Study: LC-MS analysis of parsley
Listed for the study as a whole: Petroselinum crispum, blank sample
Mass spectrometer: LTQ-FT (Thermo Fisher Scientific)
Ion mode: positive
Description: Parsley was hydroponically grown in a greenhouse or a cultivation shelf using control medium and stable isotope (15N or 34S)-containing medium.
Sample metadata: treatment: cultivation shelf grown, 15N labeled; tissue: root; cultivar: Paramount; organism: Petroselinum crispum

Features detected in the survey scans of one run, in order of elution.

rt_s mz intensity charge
611 840.144 6.5e4 -
611 562.512 5.9e4 -
611 611.891 5.6e4 -
611 552.838 5.5e4 -
611 750.988 5.4e4 -
611 526.901 5.0e4 -
611 745.541 4.7e4 -
611 753.865 4.4e4 -
611 450.788 4.3e4 -
611 712.905 4.2e4 -
611 568.927 4.0e4 -
611 520.967 3.9e4 -
612 218.984 1.2e5 -
612 197.041 1.1e5 -
612 400.939 8.6e4 -
612 845.078 8.5e4 -
612 309.974 7.6e4 -
612 402.936 4.9e4 -
612 451.070 4.6e4 -
612 169.046 4.5e4 -
612 151.035 4.5e4 -
612 355.980 4.0e4 -
612 558.582 3.8e4 -
612 480.278 3.7e4 -
612 555.900 3.0e4 -
612 311.971 2.8e4 -
612 220.981 2.7e4 -
613 327.985 4.8e4 -
613 351.001 3.5e4 -
613 611.605 3.5e4 -
613 502.580 3.3e4 -
615 266.019 1.1e5 -
615 1105.697 4.6e4 -
615 425.284 4.0e4 -
634 324.207 3.0e4 1
636 382.997 2.9e4 -
638 446.733 3.7e4 -
638 430.759 3.6e4 -
640 310.810 4.6e4 -
641 348.765 4.7e4 -
641 332.792 2.8e4 -
641 468.715 2.7e4 -
641 484.689 2.6e4 -
643 590.632 2.9e4 -
647 691.095 4.4e4 -
647 789.819 2.6e4 -
650 458.770 2.6e4 -
653 450.750 3.6e4 -
653 686.660 2.7e4 -
654 432.779 5.7e4 -
654 858.543 4.4e4 -
654 758.607 3.5e4 -
654 842.569 2.8e4 -
654 1105.719 2.6e4 -
656 606.658 8.4e4 -
656 690.620 8.1e4 -
656 454.709 7.3e4 -
656 522.696 6.9e4 -
656 416.753 5.7e4 -
656 640.604 4.6e4 -
656 628.588 4.6e4 -
656 540.668 4.4e4 -
656 348.817 4.4e4 -
656 696.576 4.1e4 -
656 386.721 3.7e4 -
656 614.318 3.7e4 -
656 552.886 3.7e4 -
656 882.470 3.6e4 -
656 860.541 3.6e4 -
656 606.606 3.4e4 -
656 866.496 3.4e4 -
656 630.586 3.0e4 -
656 714.548 2.9e4 -
656 888.426 2.5e4 -
656 680.602 2.5e4 -
657 538.670 1.1e5 -
657 554.645 1.0e5 -
657 212.842 1.0e5 -
657 470.683 9.8e4 -
657 638.606 9.6e4 -
657 432.727 8.8e4 -
657 280.830 7.8e4 -
657 790.555 6.6e4 1
657 382.763 5.9e4 -
657 298.802 5.8e4 -
657 556.643 5.7e4 -
657 722.567 5.7e4 -
657 796.511 4.8e4 -
657 712.550 4.3e4 -
657 692.617 4.2e4 -
657 864.499 4.2e4 -
657 608.656 4.0e4 -
657 698.573 3.7e4 -
657 472.681 3.7e4 -
657 780.537 3.7e4 -
657 438.735 3.6e4 -
657 880.473 3.2e4 -
657 506.723 3.1e4 -
657 612.615 3.1e4 -
657 948.460 3.0e4 -
657 848.525 2.6e4 -
657 782.536 2.5e4 -
659 532.714 1.1e5 -
659 706.594 8.5e4 1
659 691.078 7.0e4 -
659 212.841 6.9e4 -
659 774.581 6.0e4 -
659 466.725 5.9e4 -
659 806.529 4.8e4 -
659 724.565 4.4e4 -
659 808.527 4.2e4 -
659 590.684 4.1e4 -
659 876.515 3.9e4 -
659 674.646 3.8e4 -
659 776.578 3.7e4 -
659 366.789 3.3e4 -
659 958.479 3.2e4 -
659 926.532 3.0e4 -
659 944.501 2.6e4 -
659 658.672 2.6e4 -
660 448.753 1.0e5 -
660 874.517 6.2e4 -
660 534.712 4.9e4 -
660 942.504 3.3e4 -
660 500.766 3.2e4 -
660 960.476 3.1e4 -
660 890.491 3.0e4 -
660 518.738 2.8e4 -
660 928.529 2.5e4 -
661 700.637 1.1e5 -
661 632.650 1.0e5 -
661 784.599 9.4e4 -
661 600.702 9.0e4 -
661 684.663 8.2e4 -
661 768.625 8.1e4 -
661 614.285 7.9e4 -
661 618.673 7.7e4 -
661 691.066 7.0e4 -
661 868.560 6.6e4 -
661 516.740 6.4e4 -
661 634.647 6.3e4 -
661 550.686 6.2e4 -
661 854.584 5.9e4 -
661 800.573 5.5e4 -
661 718.609 5.1e4 -
661 686.661 5.0e4 -
661 936.547 4.9e4 -
661 870.559 4.3e4 -
661 602.699 4.3e4 -
661 752.651 4.2e4 -
661 802.570 4.1e4 -
661 668.689 4.0e4 -
661 584.728 3.6e4 -
661 770.623 3.6e4 -
661 938.545 3.1e4 -
661 394.901 2.7e4 -
663 716.611 7.9e4 -
663 552.878 7.7e4 -
663 952.521 6.3e4 -
663 852.587 6.1e4 -
663 786.597 6.0e4 -
663 702.635 5.1e4 -
663 884.534 5.0e4 -
663 1038.481 3.9e4 -
663 836.612 3.9e4 -
663 1022.507 3.9e4 -
663 1020.509 3.7e4 -
663 920.575 3.6e4 -
663 886.533 3.6e4 -
663 1004.537 3.1e4 -
663 838.612 2.9e4 -
663 1036.482 2.8e4 -
663 1006.533 2.7e4 -
664 1106.473 2.7e4 -
666 614.301 1.1e5 -
666 552.872 9.3e4 -
666 258.899 4.7e4 -
666 729.673 3.7e4 -
666 429.240 3.1e4 -
667 614.317 8.7e4 -
667 914.619 7.3e4 -
667 832.654 5.3e4 -
667 360.833 4.7e4 -
667 814.682 4.4e4 -
667 614.330 4.2e4 -
667 410.986 3.8e4 -
667 679.705 3.8e4 -
667 662.870 3.2e4 -
667 898.644 3.2e4 -
667 494.947 3.1e4 -
667 897.596 3.0e4 -
667 614.715 2.8e4 -
667 686.694 2.8e4 -
667 905.584 2.8e4 -
669 552.885 9.2e4 -
669 662.733 9.0e4 -
669 830.656 8.2e4 -
669 596.743 8.0e4 -
669 502.625 5.8e4 -
669 737.661 5.6e4 1
669 494.810 5.5e4 -
669 730.720 4.2e4 -
669 1098.515 4.1e4 -
669 821.622 4.1e4 1
669 866.599 4.0e4 -
669 1034.525 3.7e4 -
669 728.674 3.7e4 -
669 771.653 3.5e4 1
669 850.626 3.5e4 -
669 610.815 3.4e4 -
669 276.871 3.3e4 -
669 805.647 3.2e4 -
669 645.712 3.1e4 -
669 336.949 3.0e4 -
669 934.587 3.0e4 -
669 562.798 2.8e4 -
669 682.925 2.7e4 -
669 646.710 2.6e4 -
669 496.808 2.6e4 -
670 578.771 6.4e4 -
670 661.685 5.7e4 -
670 916.616 5.5e4 -
670 630.689 5.2e4 -
670 1114.489 4.4e4 -
670 619.705 4.3e4 -
670 368.591 3.7e4 -
670 914.571 3.7e4 -
670 542.828 3.6e4 -
670 626.789 3.5e4 -
670 862.699 3.4e4 -
670 766.663 3.4e4 -
670 770.657 3.1e4 -
670 710.751 3.0e4 -
670 504.872 3.0e4 -
670 898.596 2.9e4 -
670 812.636 2.7e4 -
670 889.610 2.7e4 -
672 930.592 1.1e5 1
672 764.667 1.1e5 -
672 426.822 1.1e5 -
672 680.705 9.7e4 -
672 444.794 7.9e4 -
672 1014.554 7.8e4 1
672 652.700 7.8e4 1
672 746.694 7.6e4 1
672 1030.529 7.3e4 -
672 502.617 6.6e4 -
672 1032.526 6.5e4 -
672 512.782 6.2e4 -
672 998.580 6.1e4 1
672 703.666 5.9e4 -
672 1100.514 5.3e4 -
672 1048.500 5.1e4 -
672 714.651 5.1e4 -
672 787.629 5.0e4 -
672 669.673 5.0e4 -
672 1116.486 4.6e4 -
672 1082.541 4.4e4 -
672 462.766 4.4e4 -
672 702.667 4.3e4 -
672 460.732 4.2e4 -
672 425.293 4.1e4 -
672 410.848 4.0e4 -
672 644.713 3.9e4 -
672 950.563 3.9e4 -
672 989.545 3.8e4 -
672 646.759 3.7e4 -
672 753.633 3.7e4 1
672 829.608 3.7e4 1
672 855.617 3.7e4 1
672 664.731 3.5e4 -
672 940.576 3.5e4 -
672 813.636 3.4e4 -
672 428.820 3.2e4 -
672 1084.539 3.2e4 -
672 982.606 3.1e4 -
672 1200.451 3.1e4 -
672 962.633 2.7e4 -
672 1023.539 2.7e4 -
672 896.597 2.7e4 -
672 580.770 2.7e4 -
672 1132.459 2.6e4 -
672 955.553 2.6e4 -
673 946.565 1.1e5 1
673 962.540 8.7e4 1
673 342.861 8.6e4 -
673 546.728 6.5e4 -
673 798.612 5.6e4 -
673 1046.501 5.2e4 -
673 660.686 5.1e4 -
673 208.884 4.8e4 -
673 745.648 4.5e4 1
673 704.666 4.5e4 -
673 882.574 4.5e4 -
673 618.706 4.1e4 -
673 368.587 3.9e4 -
673 744.648 3.8e4 -
673 820.622 3.5e4 -
673 698.676 3.4e4 -
673 668.673 3.2e4 -
673 682.703 2.7e4 -
673 730.671 2.7e4 -
673 913.570 2.7e4 -
675 206.885 1.1e5 -
675 691.092 1.1e5 -
675 782.637 3.9e4 -
675 786.629 3.4e4 -
675 966.535 3.1e4 -
675 909.564 2.6e4 -
676 1382.131 7.3e4 -
676 852.597 6.1e4 -
676 1105.721 5.3e4 -
676 921.440 4.5e4 -
676 790.607 4.4e4 -
676 1022.516 3.7e4 -
676 960.958 3.6e4 -
676 1120.457 3.2e4 -
676 740.640 2.7e4 -
678 700.646 1.1e5 -
678 532.724 8.2e4 -
678 784.608 7.4e4 -
678 448.762 6.7e4 -
678 786.606 6.7e4 -
678 868.569 6.3e4 -
678 394.908 5.9e4 -
678 618.683 5.7e4 -
678 460.725 5.3e4 -
678 870.567 5.2e4 -
678 516.749 5.2e4 -
678 954.529 4.9e4 -
678 952.531 4.8e4 -
678 854.595 4.7e4 -
678 686.671 4.2e4 -
678 1036.493 3.6e4 -
678 364.801 3.4e4 -
678 1122.452 3.3e4 -
678 1056.464 2.8e4 -
678 450.224 2.7e4 -
678 397.032 2.7e4 -
678 662.688 2.6e4 -
678 626.674 2.6e4 -
679 552.860 1.2e5 -
679 596.701 9.7e4 -
679 616.685 9.5e4 -
679 968.506 8.6e4 -
679 789.801 8.3e4 -
679 684.673 7.5e4 -
679 600.711 7.0e4 -
679 502.605 6.9e4 -
679 702.644 5.9e4 -
679 313.071 5.4e4 -
679 668.657 4.5e4 -
679 804.577 4.0e4 -
679 1038.489 3.7e4 -
679 368.578 3.5e4 -
679 1022.476 3.5e4 -
679 426.780 3.4e4 -
679 675.636 3.4e4 -
679 854.552 3.1e4 -
679 450.760 3.1e4 -
679 720.616 3.1e4 -
679 752.616 2.9e4 -
679 1126.822 2.8e4 -
680 634.657 1.2e5 -
680 382.773 9.8e4 -
680 770.590 9.1e4 -
680 258.857 8.5e4 -
680 680.662 7.1e4 -
680 892.507 6.8e4 -
680 550.696 6.3e4 -
680 212.852 6.2e4 -
680 890.511 5.8e4 -
680 1052.467 5.7e4 -
680 368.584 5.4e4 -
680 274.873 5.3e4 -
680 648.672 4.9e4 -
680 1054.466 4.8e4 -
680 822.561 4.7e4 -
680 510.741 4.5e4 -
680 762.625 4.3e4 -
680 432.788 4.1e4 -
680 652.682 3.9e4 -
680 790.574 3.8e4 -
680 770.632 3.8e4 -
680 690.639 3.4e4 -
680 326.845 2.9e4 -
680 774.599 2.8e4 -
680 706.613 2.8e4 -
680 860.560 2.8e4 -
680 516.725 2.7e4 -
680 174.896 2.6e4 -
680 960.491 2.6e4 -
680 972.500 2.6e4 -
680 602.667 2.5e4 -
682 970.504 9.9e4 -
682 516.708 9.8e4 -
682 646.675 9.7e4 -
682 502.610 9.7e4 -
682 686.629 9.6e4 -
682 229.110 9.0e4 -
